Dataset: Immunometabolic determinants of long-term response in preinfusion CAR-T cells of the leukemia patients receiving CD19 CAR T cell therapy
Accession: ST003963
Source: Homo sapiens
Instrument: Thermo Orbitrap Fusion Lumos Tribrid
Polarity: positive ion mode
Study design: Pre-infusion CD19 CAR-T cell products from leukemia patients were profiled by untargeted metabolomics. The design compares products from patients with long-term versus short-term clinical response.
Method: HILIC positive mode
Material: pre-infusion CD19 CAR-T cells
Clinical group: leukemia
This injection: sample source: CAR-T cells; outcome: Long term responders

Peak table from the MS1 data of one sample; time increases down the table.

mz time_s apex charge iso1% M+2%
112.0505 2 1.0e6 - - -
100.0505 2 2.0e5 - - -
195.1017 2 1.7e5 - - -
80.0494 3 6.5e5 - - -
74.0600 3 6.5e5 - - -
102.0913 3 5.5e5 - - -
167.0927 3 4.7e5 - - -
152.0706 3 3.6e5 - - -
169.0859 3 3.6e5 - - -
178.1227 3 2.4e5 - - -
183.0879 3 1.9e5 - - -
135.0665 3 1.7e5 - - -
103.0502 3 1.6e5 - - -
220.1192 3 1.6e5 - - -
247.0939 3 1.5e5 - - -
265.0035 3 1.4e5 - - -
320.2070 3 1.3e5 - - -
232.9981 3 1.1e5 - - -
223.1694 3 1.0e5 - - -
76.0393 3 4.1e5 - - -
158.0924 3 1.7e5 - - -
213.1484 3 1.5e5 - - -
171.1127 3 1.1e5 - - -
182.1177 3 1.0e5 - - -
231.1354 4 2.1e5 - - -
155.0815 4 1.8e5 - - -
203.1035 4 1.4e5 - - -
73.0396 4 9.8e4 - - -
226.1803 4 9.1e5 1 14 -
228.2323 4 4.8e5 - - -
196.0039 4 2.5e5 - - -
139.0501 4 2.2e5 - - -
227.2119 4 1.8e5 - - -
127.0753 4 1.7e5 - - -
146.1540 4 1.5e5 - - -
225.1122 4 1.4e5 - - -
241.1435 4 1.3e5 - - -
207.1379 4 1.2e5 - - -
332.2068 4 1.1e5 - - -
290.1054 4 1.1e5 - - -
184.1698 4 1.1e5 - - -
251.1279 4 1.0e5 - - -
139.0961 4 1.0e5 - - -
237.1848 4 9.4e4 - - -
263.0948 4 9.4e4 - - -
171.1016 4 9.2e4 - - -
79.0416 4 9.0e4 - - -
132.1019 5 6.9e5 - - -
214.1437 5 5.2e5 - - -
154.9773 5 4.3e5 - - -
254.0179 5 3.5e5 - - -
75.9948 5 2.4e5 - - -
198.1852 5 2.2e5 - - -
150.0914 5 2.2e5 - - -
186.9932 5 2.1e5 - - -
169.0971 5 2.0e5 - - -
138.0549 5 1.5e5 - - -
71.0603 5 1.4e5 - - -
272.1494 5 1.4e5 - - -
80.1310 5 1.3e5 - - -
153.1022 5 1.3e5 - - -
214.1801 5 1.3e5 - - -
213.1123 5 1.3e5 - - -
242.1391 5 9.6e4 - - -
390.2123 5 9.3e4 - - -
245.1942 5 9.3e4 - - -
329.1578 5 8.9e4 - - -
111.0916 6 8.3e5 - - -
87.0553 6 4.1e5 - - -
310.9186 6 1.1e5 - - -
173.0920 6 1.0e5 - - -
123.0665 6 9.1e4 - - -
90.0105 6 9.0e4 - - -
112.0869 6 7.8e5 - - -
151.0977 6 7.0e5 - - -
115.0865 6 5.3e5 - - -
435.1793 6 2.3e5 - - -
216.1240 6 2.0e5 - - -
101.0790 6 1.9e5 - - -
136.0756 6 1.8e5 - - -
270.1462 6 1.6e5 - - -
138.9688 6 1.4e5 - - -
147.0553 6 1.4e5 - - -
136.9709 6 1.3e5 - - -
152.1183 6 1.1e5 - - -
316.1755 6 1.1e5 - - -
179.1180 7 2.3e5 - - -
94.0651 7 2.1e5 - - -
187.1078 7 1.6e5 - - -
186.1125 7 1.5e5 - - -
126.9719 7 1.4e5 - - -
167.9984 7 1.3e5 - - -
242.2116 7 1.1e5 - - -
236.1645 7 1.1e5 - - -
114.1107 7 1.0e5 - - -
137.0821 8 4.9e5 - - -
115.1229 8 2.3e5 - - -
281.9939 8 1.8e5 - - -
348.2017 8 1.3e5 - - -
254.1751 8 1.1e5 - - -
180.1384 8 1.1e5 - - -
165.1134 8 3.7e5 - - -
215.1037 8 2.2e5 - - -
241.1192 8 1.4e5 - - -
200.2010 8 1.1e5 - - -
168.0767 8 9.9e4 - - -
162.0907 8 9.9e4 - - -
169.9859 9 1.2e5 - - -
364.2331 9 1.1e5 - - -
168.1131 9 1.1e5 - - -
269.1748 9 1.0e5 - - -
300.2019 9 8.9e4 - - -
126.1025 9 7.0e5 - - -
190.1088 9 5.6e5 - - -
176.0931 9 3.8e5 - - -
204.1242 9 3.5e5 - - -
178.1088 9 3.3e5 - - -
192.1244 9 3.3e5 - - -
153.1135 9 3.3e5 - - -
229.1197 9 3.0e5 - - -
217.1197 9 2.8e5 - - -
177.1135 9 2.7e5 - - -
175.0978 9 2.7e5 - - -
152.0819 9 1.9e5 - - -
142.0975 9 1.8e5 - - -
167.1291 9 1.4e5 - - -
139.0978 9 1.3e5 - - -
128.1182 9 1.1e5 - - -
196.1261 10 1.4e5 - - -
438.9896 10 1.2e5 - - -
265.1435 10 1.1e5 - - -
230.1394 10 1.1e5 - - -
300.9887 10 9.8e4 - - -
196.0969 10 9.7e4 - - -
182.0925 10 1.4e5 - - -
185.9970 11 8.9e4 - - -
122.1008 12 1.2e5 - - -
256.9159 12 1.1e5 - - -
279.2320 12 9.1e4 - - -
90.0913 12 8.8e4 - - -
86.0838 13 4.6e5 - - -
155.9742 13 4.5e5 - - -
197.0008 13 3.6e5 - - -
119.0815 13 3.6e5 - - -
193.0064 13 2.8e5 - - -
165.9828 13 2.6e5 - - -
214.9877 13 2.5e5 - - -
104.0706 13 2.4e5 - - -
220.1332 13 1.0e5 - - -
232.9982 13 1.0e5 - - -
90.0549 13 9.6e4 - - -
114.0913 14 9.7e5 - - -
113.1073 14 9.5e5 - - -
236.1646 14 1.0e5 - - -
294.2065 14 9.9e4 - - -
196.1446 14 9.8e4 - - -
271.1539 14 9.5e4 - - -
192.1020 14 9.0e4 - - -
329.1578 14 9.6e4 - - -
224.1283 14 9.3e4 - - -
114.0913 16 1.0e6 - - -
124.0523 16 4.9e5 - - -
254.0241 16 1.8e5 - - -
194.1176 16 1.7e5 - - -
373.9633 16 9.9e4 - - -
127.0753 17 1.0e5 - - -
198.1489 18 5.1e5 - - -
341.1957 18 1.2e5 - - -
324.2018 18 9.8e4 - - -
113.1072 18 8.3e5 - - -
142.0975 18 1.3e5 - - -
332.2068 18 1.0e5 - - -
178.9863 19 3.6e5 - - -
177.1387 19 1.9e5 - - -
311.1854 19 1.3e5 - - -
412.3423 19 1.1e5 - - -
360.2016 19 9.9e4 - - -
270.2792 19 9.6e4 - - -
392.2458 19 9.4e4 - - -
234.1125 19 8.9e4 - - -
153.0659 19 8.8e4 - - -
194.9974 19 7.0e5 - - -
212.9914 19 1.6e5 - - -
196.9949 19 1.4e5 - - -
172.0968 19 1.0e5 - - -
169.1335 19 9.9e4 - - -
438.3788 19 9.6e4 - - -
211.0103 20 1.3e5 - - -
198.1125 20 1.0e5 - - -
151.0866 21 2.0e5 - - -
270.1459 21 1.0e5 - - -
113.1072 22 8.9e5 - - -
214.9881 22 1.2e5 - - -
138.0549 22 1.0e5 - - -
185.9971 22 1.0e5 - - -
173.1284 22 1.0e5 - - -
123.0804 23 9.5e5 - - -
394.1542 23 1.5e5 - - -
396.9789 23 1.2e5 - - -
223.9265 23 2.0e5 - - -
